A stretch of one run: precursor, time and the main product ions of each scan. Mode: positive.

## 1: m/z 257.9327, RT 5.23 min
147.127 : 81,
152.933 : 74,
173.110 : 109,
186.171 : 89,
197.020 : 83,
198.102 : 84,
199.142 : 195,
202.235 : 95,
216.786 : 242,
227.210 : 202,
234.870 : 190,
239.290 : 203,
240.263 : 472,
241.230 : 999

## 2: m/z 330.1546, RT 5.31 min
186.103 : 245,
206.158 : 41,
207.094 : 999,
245.046 : 81,
268.244 : 397,
269.282 : 207,
270.211 : 137,
272.228 : 188,
284.241 : 54,
285.129 : 49,
295.128 : 58,
312.207 : 116,
313.057 : 105

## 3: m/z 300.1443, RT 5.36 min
160.103 : 156,
165.014 : 266,
168.062 : 141,
182.900 : 187,
185.063 : 184,
199.005 : 144,
229.900 : 146,
240.098 : 172,
254.258 : 198,
255.250 : 445,
271.164 : 172,
282.353 : 950,
283.109 : 999,
284.050 : 177

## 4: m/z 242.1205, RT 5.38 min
122.150 : 256,
128.134 : 41,
182.084 : 411,
184.235 : 61,
196.032 : 163,
199.130 : 58,
199.992 : 66,
201.104 : 82,
206.083 : 110,
207.254 : 81,
215.022 : 63,
224.245 : 999,
225.206 : 160,
225.925 : 44

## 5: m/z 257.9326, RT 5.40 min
126.034 : 154,
128.846 : 128,
153.970 : 112,
163.068 : 127,
181.175 : 185,
196.169 : 105,
198.065 : 125,
199.084 : 124,
214.033 : 134,
215.206 : 172,
216.894 : 271,
239.247 : 257,
240.197 : 999,
241.296 : 899

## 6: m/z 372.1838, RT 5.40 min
186.058 : 15,
187.151 : 5,
312.836 : 13,
329.838 : 32,
330.847 : 36,
347.849 : 15,
372.183 : 999

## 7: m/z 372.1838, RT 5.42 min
186.128 : 273,
251.717 : 116,
259.187 : 155,
260.268 : 118,
269.285 : 250,
309.013 : 316,
314.226 : 175,
329.711 : 875,
330.848 : 176,
337.190 : 290,
354.153 : 708,
355.196 : 999,
356.148 : 461,
356.871 : 469

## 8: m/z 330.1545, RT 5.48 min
145.089 : 69,
186.027 : 245,
187.023 : 74,
207.063 : 999,
244.968 : 83,
258.125 : 49,
268.220 : 455,
269.231 : 381,
272.138 : 137,
295.241 : 58,
311.335 : 49,
312.207 : 190,
313.127 : 270

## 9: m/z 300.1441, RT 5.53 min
69.101 : 116,
168.031 : 117,
172.971 : 56,
185.107 : 105,
198.910 : 61,
205.153 : 137,
227.157 : 75,
234.263 : 60,
240.990 : 98,
242.000 : 79,
254.281 : 100,
258.234 : 70,
259.196 : 56,
283.201 : 999

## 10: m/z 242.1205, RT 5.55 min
81.051 : 219,
127.097 : 85,
142.974 : 104,
154.130 : 185,
170.019 : 252,
180.219 : 164,
182.079 : 824,
183.032 : 81,
196.208 : 200,
200.214 : 791,
206.123 : 361,
224.179 : 711,
225.227 : 999,
225.863 : 198

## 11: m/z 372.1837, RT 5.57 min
186.058 : 14,
312.835 : 9,
329.839 : 28,
330.847 : 29,
347.849 : 14,
372.183 : 999

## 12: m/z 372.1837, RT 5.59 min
186.100 : 378,
236.938 : 176,
249.298 : 119,
269.236 : 357,
309.083 : 146,
313.143 : 347,
314.263 : 353,
329.158 : 256,
330.000 : 736,
337.110 : 191,
354.125 : 360,
355.229 : 999,
356.146 : 399,
356.977 : 543

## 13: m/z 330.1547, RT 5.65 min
144.993 : 66,
169.103 : 60,
185.943 : 291,
207.125 : 999,
256.072 : 51,
258.117 : 62,
268.155 : 465,
269.202 : 245,
270.289 : 58,
272.101 : 182,
284.251 : 45,
312.159 : 169,
313.036 : 223

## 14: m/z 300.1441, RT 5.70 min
93.021 : 52,
113.052 : 43,
115.026 : 153,
138.179 : 77,
139.986 : 103,
166.049 : 49,
167.995 : 52,
204.125 : 65,
214.991 : 42,
232.167 : 96,
239.858 : 81,
258.259 : 150,
282.113 : 817,
283.163 : 999

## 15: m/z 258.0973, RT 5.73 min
121.996 : 86,
170.912 : 44,
184.202 : 153,
197.137 : 76,
198.058 : 182,
209.163 : 79,
212.120 : 86,
216.050 : 279,
216.982 : 43,
223.109 : 218,
226.029 : 89,
230.131 : 80,
240.268 : 557,
241.088 : 999

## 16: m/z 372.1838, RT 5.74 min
186.058 : 13,
312.836 : 11,
329.838 : 23,
330.846 : 25,
347.849 : 9,
372.183 : 999

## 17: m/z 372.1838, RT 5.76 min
147.054 : 170,
186.025 : 314,
240.037 : 151,
242.103 : 188,
260.136 : 209,
269.238 : 270,
314.071 : 235,
329.940 : 755,
337.024 : 368,
343.969 : 160,
354.101 : 586,
355.211 : 999,
356.113 : 287,
356.842 : 396

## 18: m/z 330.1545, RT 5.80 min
145.104 : 79,
165.114 : 7,
186.058 : 126,
207.124 : 13,
258.098 : 12,
268.263 : 25,
269.266 : 6,
330.156 : 999

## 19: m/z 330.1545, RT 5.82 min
145.118 : 82,
185.964 : 258,
207.060 : 999,
268.284 : 392,
269.240 : 237,
272.175 : 100,
284.287 : 58,
294.130 : 41,
295.217 : 93,
312.269 : 134,
313.267 : 228

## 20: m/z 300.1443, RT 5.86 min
96.976 : 51,
112.947 : 80,
137.169 : 153,
168.017 : 68,
173.090 : 55,
240.077 : 377,
241.078 : 166,
254.255 : 157,
255.070 : 244,
258.169 : 66,
264.187 : 156,
272.204 : 144,
282.222 : 999,
283.126 : 515

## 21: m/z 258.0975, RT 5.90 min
99.091 : 41,
111.032 : 52,
157.135 : 42,
181.029 : 46,
183.046 : 72,
211.956 : 122,
222.961 : 88,
230.178 : 52,
235.022 : 59,
240.157 : 423,
241.166 : 999

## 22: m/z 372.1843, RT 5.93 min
137.101 : 151,
186.137 : 145,
187.041 : 140,
259.020 : 181,
269.242 : 266,
286.864 : 174,
304.942 : 123,
314.024 : 126,
329.779 : 381,
337.167 : 141,
354.080 : 593,
355.146 : 999,
356.119 : 354,
356.844 : 366

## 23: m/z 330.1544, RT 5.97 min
124.087 : 6,
145.104 : 73,
165.113 : 6,
186.058 : 124,
207.124 : 14,
258.097 : 13,
268.263 : 23,
269.268 : 6,
330.155 : 999

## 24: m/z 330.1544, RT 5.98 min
145.161 : 49,
186.065 : 224,
207.045 : 999,
217.108 : 45,
244.971 : 53,
252.883 : 89,
258.171 : 64,
268.302 : 543,
270.323 : 66,
272.145 : 89,
295.126 : 58,
312.219 : 192,
313.228 : 171

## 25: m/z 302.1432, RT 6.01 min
98.933 : 116,
101.038 : 90,
109.094 : 59,
141.171 : 82,
151.193 : 52,
169.199 : 76,
218.276 : 54,
241.228 : 999,
242.106 : 219,
243.184 : 59,
251.290 : 103,
267.161 : 169,
284.322 : 217,
285.215 : 436

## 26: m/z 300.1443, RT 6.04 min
122.005 : 87,
127.060 : 56,
165.925 : 70,
240.118 : 142,
242.924 : 45,
258.218 : 99,
258.835 : 55,
265.192 : 87,
271.816 : 45,
282.207 : 361,
283.227 : 999

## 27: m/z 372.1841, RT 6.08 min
186.044 : 248,
249.021 : 176,
269.292 : 999,
297.060 : 228,
298.068 : 170,
313.096 : 181,
328.884 : 254,
329.842 : 317,
336.352 : 236,
337.166 : 175,
354.338 : 372,
355.178 : 799,
356.070 : 239,
356.981 : 385

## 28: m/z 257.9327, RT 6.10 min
136.974 : 97,
139.930 : 125,
155.094 : 123,
171.118 : 180,
181.063 : 125,
199.031 : 66,
212.170 : 78,
221.163 : 116,
222.943 : 248,
229.198 : 138,
230.248 : 81,
239.288 : 203,
240.224 : 556,
241.080 : 999

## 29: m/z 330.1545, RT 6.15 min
186.073 : 138,
207.186 : 999,
256.158 : 70,
258.143 : 70,
268.187 : 532,
269.225 : 260,
270.292 : 77,
271.815 : 66,
288.125 : 48,
295.104 : 66,
312.346 : 124,
313.159 : 238

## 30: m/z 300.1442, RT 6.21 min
107.081 : 240,
114.134 : 81,
155.800 : 102,
166.858 : 122,
168.007 : 303,
169.063 : 136,
190.796 : 89,
240.168 : 233,
255.066 : 97,
265.138 : 172,
267.865 : 121,
282.173 : 585,
283.155 : 999,
284.147 : 106

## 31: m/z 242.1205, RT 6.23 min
94.127 : 79,
109.062 : 71,
120.849 : 73,
123.042 : 64,
142.014 : 65,
167.120 : 109,
169.039 : 165,
182.034 : 661,
197.147 : 75,
200.185 : 160,
214.259 : 100,
223.245 : 81,
224.230 : 999,
225.121 : 533

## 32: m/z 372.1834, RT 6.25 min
186.097 : 85,
243.165 : 45,
266.320 : 58,
268.168 : 49,
269.320 : 233,
284.093 : 42,
312.179 : 55,
314.292 : 79,
329.762 : 81,
331.128 : 97,
354.287 : 192,
355.171 : 381,
356.038 : 999,
356.886 : 110

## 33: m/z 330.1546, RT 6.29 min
145.104 : 73,
165.113 : 6,
186.058 : 121,
207.124 : 13,
258.098 : 12,
268.264 : 28,
269.267 : 9,
330.156 : 999

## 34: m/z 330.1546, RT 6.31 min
123.982 : 53,
129.065 : 47,
136.923 : 51,
145.083 : 52,
186.034 : 300,
207.074 : 999,
268.204 : 900,
269.247 : 252,
270.304 : 135,
272.195 : 49,
284.274 : 47,
295.207 : 168,
312.288 : 251,
313.223 : 375

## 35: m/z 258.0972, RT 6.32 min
109.941 : 41,
112.966 : 51,
168.172 : 43,
169.205 : 43,
190.098 : 52,
194.046 : 57,
199.101 : 112,
216.237 : 102,
219.942 : 57,
223.101 : 41,
226.271 : 59,
240.129 : 543,
241.072 : 999

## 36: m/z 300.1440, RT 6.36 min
109.087 : 80,
127.906 : 86,
164.937 : 163,
195.120 : 75,
206.819 : 153,
214.273 : 73,
227.164 : 65,
239.952 : 175,
245.030 : 194,
255.318 : 154,
264.149 : 82,
282.113 : 999,
283.148 : 836,
283.993 : 317

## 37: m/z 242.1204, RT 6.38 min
110.021 : 111,
125.981 : 110,
138.030 : 122,
152.125 : 108,
167.894 : 166,
168.986 : 100,
182.147 : 709,
196.208 : 140,
198.155 : 106,
200.109 : 536,
207.165 : 183,
224.081 : 999,
225.121 : 599,
232.932 : 165

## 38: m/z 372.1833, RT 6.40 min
354.195 : 73,
355.111 : 112,
356.015 : 999

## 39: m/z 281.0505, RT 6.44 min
122.885 : 117,
149.075 : 103,
149.948 : 117,
151.047 : 141,
205.086 : 206,
206.038 : 339,
207.061 : 899,
221.178 : 121,
222.210 : 104,
235.202 : 203,
245.262 : 190,
253.120 : 97,
263.204 : 999,
264.072 : 100

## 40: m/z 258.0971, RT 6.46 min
141.186 : 95,
164.882 : 43,
168.103 : 66,
186.183 : 46,
196.909 : 79,
199.142 : 159,
217.156 : 60,
220.176 : 54,
223.179 : 89,
240.240 : 538,
241.177 : 999

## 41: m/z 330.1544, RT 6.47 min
124.087 : 6,
145.104 : 71,
165.114 : 5,
186.058 : 126,
207.124 : 13,
258.098 : 14,
268.263 : 35,
269.267 : 10,
330.156 : 999

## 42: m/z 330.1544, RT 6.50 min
145.004 : 67,
170.183 : 48,
185.943 : 145,
186.928 : 49,
207.045 : 999,
268.328 : 886,
269.266 : 374,
270.111 : 49,
271.224 : 52,
272.261 : 128,
295.038 : 66,
311.357 : 120,
312.266 : 165,
313.165 : 188

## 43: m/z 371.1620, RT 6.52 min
129.028 : 53,
146.955 : 61,
259.174 : 81,
268.136 : 191,
283.083 : 54,
311.104 : 43,
313.081 : 45,
327.101 : 40,
329.118 : 47,
353.193 : 233,
355.007 : 999

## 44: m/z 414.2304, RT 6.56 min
211.030 : 106,
254.976 : 104,
256.014 : 118,
301.108 : 337,
328.863 : 300,
329.691 : 112,
354.128 : 284,
356.246 : 229,
357.101 : 999,
378.887 : 145,
395.229 : 170,
396.205 : 748,
397.225 : 999,
405.813 : 188

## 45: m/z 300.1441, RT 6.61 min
99.103 : 116,
114.038 : 90,
137.052 : 342,
156.001 : 91,
167.113 : 112,
168.087 : 210,
219.109 : 111,
229.156 : 193,
240.279 : 297,
245.136 : 220,
256.098 : 110,
264.218 : 367,
282.229 : 608,
283.199 : 999

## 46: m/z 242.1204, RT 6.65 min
97.119 : 234,
135.086 : 151,
140.119 : 124,
156.137 : 125,
164.100 : 350,
172.071 : 166,
182.133 : 549,
183.107 : 239,
184.083 : 182,
185.236 : 120,
200.022 : 206,
207.030 : 163,
224.190 : 999,
225.111 : 275

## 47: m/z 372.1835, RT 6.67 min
129.097 : 125,
240.057 : 126,
249.216 : 161,
260.279 : 120,
269.256 : 422,
286.936 : 172,
312.171 : 151,
314.374 : 178,
327.956 : 117,
329.795 : 148,
354.304 : 999,
355.114 : 889,
355.962 : 365,
356.864 : 132

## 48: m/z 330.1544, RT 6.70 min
124.087 : 5,
145.104 : 71,
186.058 : 122,
207.124 : 14,
258.098 : 15,
268.264 : 36,
269.268 : 12,
330.156 : 999

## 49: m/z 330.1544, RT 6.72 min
183.164 : 40,
185.993 : 174,
207.028 : 918,
254.097 : 50,
258.163 : 81,
268.222 : 999,
269.196 : 360,
270.230 : 59,
272.129 : 168,
289.117 : 49,
295.240 : 54,
311.247 : 43,
312.137 : 159,
313.090 : 275

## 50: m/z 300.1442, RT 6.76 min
106.044 : 93,
107.105 : 92,
124.023 : 180,
137.098 : 159,
168.107 : 201,
183.174 : 86,
192.172 : 133,
240.239 : 201,
253.153 : 124,
254.292 : 182,
264.131 : 94,
272.042 : 113,
282.181 : 511,
283.216 : 999

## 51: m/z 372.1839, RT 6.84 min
186.110 : 36,
249.115 : 28,
260.232 : 38,
269.207 : 76,
312.091 : 62,
313.201 : 27,
314.070 : 37,
327.206 : 34,
330.007 : 72,
353.696 : 29,
354.396 : 123,
355.179 : 188,
356.104 : 95,
372.180 : 999

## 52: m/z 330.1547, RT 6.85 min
124.087 : 5,
145.104 : 77,
165.114 : 7,
186.058 : 125,
207.124 : 11,
258.098 : 12,
268.263 : 37,
269.267 : 12,
330.156 : 999

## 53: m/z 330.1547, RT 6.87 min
145.042 : 105,
186.072 : 305,
207.057 : 999,
245.071 : 53,
254.049 : 110,
255.998 : 73,
258.161 : 57,
268.215 : 919,
269.317 : 551,
272.179 : 87,
284.190 : 117,
295.119 : 56,
312.186 : 265,
313.043 : 238

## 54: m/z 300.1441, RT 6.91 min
140.042 : 66,
144.929 : 142,
147.977 : 108,
168.101 : 68,
170.168 : 74,
199.093 : 181,
200.064 : 78,
222.175 : 144,
240.090 : 305,
241.180 : 106,
241.963 : 70,
244.124 : 93,
282.189 : 748,
283.169 : 999

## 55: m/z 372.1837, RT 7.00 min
186.075 : 296,
187.156 : 231,
249.199 : 235,
259.281 : 262,
260.281 : 430,
286.896 : 304,
295.241 : 292,
312.170 : 368,
314.219 : 312,
329.907 : 424,
336.197 : 307,
354.418 : 962,
355.255 : 999,
356.108 : 763

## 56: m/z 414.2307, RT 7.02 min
301.002 : 544,
302.115 : 154,
328.857 : 272,
350.809 : 185,
353.715 : 137,
356.188 : 126,
357.093 : 999,
371.048 : 115,
377.962 : 108,
379.150 : 122,
395.328 : 119,
396.316 : 542,
397.247 : 999,
405.914 : 293

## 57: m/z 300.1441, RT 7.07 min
100.057 : 91,
164.880 : 95,
168.072 : 123,
206.959 : 97,
238.208 : 213,
240.014 : 117,
241.023 : 133,
244.293 : 95,
245.119 : 86,
254.223 : 304,
258.089 : 214,
270.044 : 167,
282.070 : 565,
283.124 : 999

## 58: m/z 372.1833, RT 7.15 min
129.098 : 184,
186.012 : 254,
269.246 : 396,
286.934 : 220,
308.870 : 240,
312.155 : 256,
314.110 : 197,
327.009 : 174,
330.230 : 292,
337.088 : 326,
354.376 : 447,
355.129 : 999,
356.101 : 451,
356.804 : 182

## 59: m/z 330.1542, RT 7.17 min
145.036 : 81,
186.013 : 275,
187.113 : 82,
188.218 : 101,
207.055 : 999,
245.045 : 143,
268.273 : 979,
269.237 : 557,
270.112 : 182,
272.222 : 81,
295.301 : 151,
311.327 : 105,
312.256 : 254,
313.181 : 560

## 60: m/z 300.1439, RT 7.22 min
101.089 : 87,
124.109 : 106,
135.021 : 58,
168.042 : 52,
181.064 : 100,
213.139 : 64,
223.254 : 266,
226.145 : 43,
236.910 : 55,
242.261 : 127,
264.176 : 103,
267.911 : 48,
282.247 : 540,
283.083 : 999

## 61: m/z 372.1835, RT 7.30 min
186.037 : 127,
199.055 : 100,
242.206 : 124,
269.302 : 230,
278.340 : 98,
308.378 : 109,
312.314 : 104,
313.218 : 143,
326.733 : 108,
337.128 : 169,
354.224 : 502,
355.191 : 881,
356.096 : 999,
356.733 : 101

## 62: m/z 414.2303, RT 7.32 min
255.194 : 121,
301.077 : 663,
302.032 : 209,
326.954 : 346,
328.919 : 335,
350.231 : 94,
350.932 : 111,
354.170 : 98,
355.024 : 150,
357.077 : 880,
379.105 : 184,
395.254 : 507,
396.253 : 830,
397.175 : 999

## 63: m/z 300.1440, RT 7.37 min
101.123 : 82,
123.166 : 100,
138.136 : 63,
141.088 : 49,
163.074 : 185,
168.195 : 179,
179.003 : 137,
229.028 : 58,
230.950 : 103,
239.998 : 180,
254.172 : 197,
264.727 : 67,
282.168 : 556,
283.218 : 999

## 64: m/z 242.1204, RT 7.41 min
72.052 : 89,
86.120 : 115,
115.141 : 72,
135.042 : 68,
165.968 : 75,
182.044 : 502,
183.131 : 197,
184.003 : 89,
196.142 : 209,
199.962 : 149,
206.234 : 177,
214.144 : 80,
224.164 : 999,
224.960 : 405

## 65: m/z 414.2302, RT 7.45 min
111.121 : 112,
301.121 : 678,
302.071 : 269,
326.900 : 373,
328.826 : 618,
340.204 : 105,
344.828 : 112,
353.191 : 120,
355.098 : 107,
356.023 : 196,
357.051 : 999,
379.063 : 134,
396.229 : 389,
397.117 : 890

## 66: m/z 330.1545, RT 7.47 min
144.985 : 73,
186.025 : 226,
207.081 : 999,
207.796 : 56,
254.312 : 54,
256.214 : 58,
258.190 : 153,
268.259 : 504,
269.251 : 361,
271.160 : 46,
272.179 : 67,
295.160 : 60,
312.220 : 145,
313.170 : 341

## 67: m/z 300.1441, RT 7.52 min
126.075 : 45,
132.916 : 83,
139.070 : 75,
167.025 : 54,
170.116 : 82,
195.094 : 47,
214.858 : 97,
239.995 : 212,
240.907 : 317,
254.235 : 44,
264.121 : 52,
282.194 : 320,
283.099 : 999

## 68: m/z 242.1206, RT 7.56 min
80.926 : 78,
138.017 : 109,
154.158 : 77,
164.091 : 109,
165.108 : 84,
179.086 : 101,
180.864 : 69,
181.920 : 565,
184.168 : 73,
196.120 : 67,
200.163 : 193,
207.147 : 73,
224.048 : 999,
225.068 : 628

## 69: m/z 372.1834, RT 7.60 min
123.080 : 131,
129.022 : 96,
186.012 : 183,
242.187 : 132,
249.233 : 162,
283.176 : 169,
286.942 : 183,
309.194 : 102,
314.171 : 131,
336.388 : 134,
337.246 : 103,
354.286 : 459,
355.104 : 673,
356.020 : 999

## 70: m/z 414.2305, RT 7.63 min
249.236 : 122,
277.982 : 130,
301.131 : 976,
302.103 : 115,
326.961 : 397,
328.965 : 422,
337.322 : 132,
350.888 : 188,
354.301 : 174,
357.108 : 927,
368.236 : 124,
395.405 : 459,
396.325 : 999,
397.284 : 994

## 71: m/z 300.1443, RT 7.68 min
106.139 : 61,
114.116 : 78,
125.167 : 340,
134.986 : 171,
137.149 : 62,
163.990 : 63,
173.992 : 76,
241.107 : 183,
242.302 : 110,
243.994 : 97,
265.118 : 115,
267.329 : 68,
282.266 : 999,
283.211 : 940

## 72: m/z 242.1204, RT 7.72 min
98.035 : 76,
124.088 : 131,
138.121 : 126,
143.018 : 102,
156.108 : 62,
177.887 : 75,
182.057 : 429,
186.177 : 148,
197.246 : 95,
199.839 : 125,
206.129 : 102,
223.186 : 98,
224.174 : 999,
225.120 : 590

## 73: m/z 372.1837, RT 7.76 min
88.050 : 44,
123.031 : 40,
260.205 : 77,
268.246 : 41,
288.298 : 44,
312.305 : 113,
314.144 : 83,
329.901 : 54,
336.227 : 38,
337.201 : 73,
354.250 : 151,
355.266 : 272,
356.066 : 176,
372.186 : 999

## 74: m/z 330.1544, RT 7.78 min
129.091 : 58,
145.157 : 132,
185.983 : 165,
207.053 : 999,
254.020 : 106,
268.235 : 444,
269.208 : 240,
270.232 : 63,
271.148 : 65,
272.263 : 143,
288.174 : 83,
295.071 : 58,
312.163 : 148,
313.227 : 228

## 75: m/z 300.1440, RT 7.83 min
127.958 : 85,
167.041 : 52,
167.917 : 220,
173.208 : 52,
212.024 : 45,
214.084 : 50,
215.082 : 40,
222.222 : 102,
240.135 : 88,
241.114 : 57,
282.185 : 369,
283.259 : 999,
285.997 : 67

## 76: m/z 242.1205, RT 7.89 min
128.126 : 50,
154.055 : 113,
165.126 : 49,
172.188 : 76,
182.137 : 472,
183.120 : 47,
184.081 : 201,
186.025 : 146,
199.941 : 100,
200.907 : 130,
206.231 : 52,
222.281 : 52,
224.164 : 999,
225.209 : 708

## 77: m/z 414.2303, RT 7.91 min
278.866 : 96,
301.171 : 689,
302.227 : 110,
328.958 : 296,
329.841 : 113,
351.126 : 180,
354.140 : 171,
356.231 : 102,
357.102 : 999,
378.897 : 96,
395.351 : 352,
396.230 : 515,
397.213 : 657,
406.177 : 119

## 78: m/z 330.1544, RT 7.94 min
145.044 : 71,
186.041 : 162,
198.117 : 76,
207.114 : 999,
258.227 : 57,
268.246 : 423,
269.247 : 129,
272.217 : 173,
284.326 : 74,
288.722 : 81,
295.296 : 93,
311.358 : 50,
312.369 : 120,
313.205 : 235

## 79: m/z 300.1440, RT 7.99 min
91.050 : 123,
126.057 : 76,
212.127 : 334,
215.166 : 88,
236.228 : 106,
237.831 : 76,
240.117 : 200,
241.000 : 115,
241.867 : 69,
257.823 : 265,
259.140 : 99,
264.203 : 236,
282.163 : 704,
283.189 : 999

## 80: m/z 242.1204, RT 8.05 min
80.992 : 107,
98.054 : 97,
135.061 : 114,
139.149 : 75,
140.010 : 133,
142.089 : 172,
157.057 : 78,
182.104 : 556,
184.194 : 111,
198.054 : 113,
200.192 : 309,
207.097 : 93,
224.226 : 871,
225.148 : 999

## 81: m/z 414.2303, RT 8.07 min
171.209 : 26,
301.154 : 108,
302.271 : 37,
328.872 : 100,
350.925 : 33,
354.318 : 57,
356.327 : 45,
357.110 : 161,
379.265 : 29,
395.401 : 66,
396.318 : 117,
397.283 : 266,
405.941 : 30,
414.225 : 999

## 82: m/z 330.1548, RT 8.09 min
186.096 : 294,
207.051 : 999,
238.136 : 57,
245.098 : 62,
256.053 : 115,
258.222 : 84,
267.216 : 83,
268.313 : 240,
269.239 : 216,
270.204 : 133,
272.174 : 93,
295.362 : 97,
312.246 : 265,
313.232 : 272

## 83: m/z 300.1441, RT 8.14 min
101.095 : 65,
111.148 : 106,
124.136 : 71,
128.057 : 59,
167.108 : 85,
226.244 : 83,
237.226 : 98,
240.122 : 61,
241.105 : 107,
249.247 : 80,
254.244 : 64,
265.210 : 86,
266.137 : 116,
283.238 : 999

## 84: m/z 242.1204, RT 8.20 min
98.112 : 130,
130.056 : 126,
139.001 : 149,
169.149 : 267,
182.049 : 999,
187.070 : 118,
193.877 : 158,
195.173 : 103,
197.018 : 291,
200.092 : 823,
201.122 : 135,
206.200 : 223,
207.223 : 109,
225.196 : 212

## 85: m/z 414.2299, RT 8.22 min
301.098 : 112,
302.146 : 36,
325.285 : 24,
328.981 : 62,
330.083 : 27,
356.216 : 23,
357.235 : 192,
379.390 : 53,
395.484 : 64,
396.361 : 109,
397.342 : 176,
405.301 : 24,
405.922 : 25,
414.225 : 999

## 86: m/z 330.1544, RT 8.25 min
144.841 : 50,
165.027 : 69,
186.108 : 176,
207.093 : 999,
245.095 : 43,
254.155 : 69,
258.129 : 51,
269.250 : 207,
272.157 : 73,
288.953 : 64,
294.834 : 83,
312.299 : 155,
313.239 : 203

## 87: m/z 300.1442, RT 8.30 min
111.077 : 185,
164.993 : 144,
181.019 : 250,
198.930 : 130,
211.013 : 148,
214.902 : 142,
222.134 : 361,
242.095 : 226,
245.253 : 136,
254.196 : 352,
272.203 : 211,
281.108 : 127,
282.169 : 709,
283.201 : 999

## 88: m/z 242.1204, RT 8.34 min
124.106 : 81,
126.017 : 81,
127.111 : 93,
138.062 : 127,
172.178 : 115,
181.086 : 75,
182.085 : 671,
196.136 : 337,
199.230 : 95,
200.229 : 406,
206.152 : 115,
214.171 : 91,
224.095 : 999,
225.205 : 301

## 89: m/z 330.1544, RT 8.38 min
144.964 : 65,
186.162 : 263,
207.070 : 999,
245.050 : 102,
258.122 : 84,
268.247 : 256,
269.276 : 138,
270.063 : 118,
272.225 : 88,
284.234 : 79,
288.029 : 47,
311.137 : 58,
312.230 : 209,
313.185 : 276

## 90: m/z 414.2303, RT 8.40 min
277.814 : 54,
301.189 : 135,
326.237 : 31,
328.973 : 81,
351.000 : 42,
354.186 : 53,
355.118 : 32,
357.104 : 167,
379.282 : 31,
395.278 : 82,
396.328 : 145,
397.209 : 168,
406.242 : 29,
414.232 : 999

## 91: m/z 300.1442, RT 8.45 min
100.124 : 80,
111.067 : 82,
137.055 : 92,
164.881 : 119,
196.087 : 105,
210.252 : 158,
214.238 : 74,
222.003 : 87,
240.095 : 455,
245.126 : 313,
257.152 : 153,
258.025 : 252,
282.272 : 930,
283.259 : 999

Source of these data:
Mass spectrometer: LTQ Velos ETD
Study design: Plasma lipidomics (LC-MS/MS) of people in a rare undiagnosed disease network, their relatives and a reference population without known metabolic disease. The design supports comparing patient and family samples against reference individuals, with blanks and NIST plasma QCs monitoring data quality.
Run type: blank
Method: LC-MS/MS lipidomics positive mode
Project: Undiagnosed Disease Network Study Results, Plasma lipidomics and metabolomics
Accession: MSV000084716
